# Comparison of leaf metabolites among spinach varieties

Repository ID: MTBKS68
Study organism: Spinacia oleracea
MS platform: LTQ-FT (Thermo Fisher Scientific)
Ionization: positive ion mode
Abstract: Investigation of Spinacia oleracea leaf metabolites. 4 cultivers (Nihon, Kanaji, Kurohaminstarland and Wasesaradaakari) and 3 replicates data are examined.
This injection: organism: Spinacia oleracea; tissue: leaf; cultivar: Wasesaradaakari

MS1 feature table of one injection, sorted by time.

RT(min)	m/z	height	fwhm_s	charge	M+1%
18.90	1119.725	1.7e4	17	-	-
18.90	391.284	1.4e4	11	-	-
18.90	198.185	1.3e4	52	-	-
18.94	280.081	2.1e4	15	-	-
18.94	491.176	1.3e4	14	-	-
18.94	609.217	1.2e4	14	-	-
18.94	469.353	1.1e4	27	-	-
18.99	379.038	2.7e4	40	-	-
18.99	714.250	2.0e4	10	-	-
18.99	610.211	9.6e3	21	-	-
19.02	536.197	3.6e4	12	-	-
19.02	224.185	1.5e4	32	-	-
19.02	324.207	6.8e3	18	-	-
19.10	357.118	3.7e4	11	-	-
19.13	434.595	3.5e4	9	-	-
19.13	395.100	2.9e4	9	-	-
19.13	827.166	1.9e4	9	-	-
19.13	382.029	1.0e4	23	-	-
19.16	142.097	2.5e4	23	-	-
19.21	609.264	1.4e4	42	-	-
19.21	143.118	1.1e4	14	-	-
19.28	461.165	3.0e4	8	-	-
19.28	539.626	2.7e4	15	-	-
19.28	1495.701	2.6e4	20	-	-
19.28	394.318	2.2e4	15	-	-
19.28	188.019	1.0e4	27	-	-
19.31	378.040	1.4e4	19	-	-
19.31	394.325	1.1e4	20	-	-
19.35	249.206	2.1e4	74	-	-
19.35	394.334	8.5e3	17	-	-
19.43	236.092	2.8e4	13	-	-
19.43	376.091	2.4e4	7	-	-
19.43	988.972	1.6e4	11	-	-
19.43	965.392	1.3e4	17	-	-
19.53	469.353	1.7e4	35	-	-
19.53	777.097	1.2e4	11	-	-
19.53	706.361	1.2e4	24	-	-
19.57	446.165	1.9e4	11	-	-
19.57	706.635	1.8e4	9	-	-
19.57	776.998	1.8e4	13	-	-
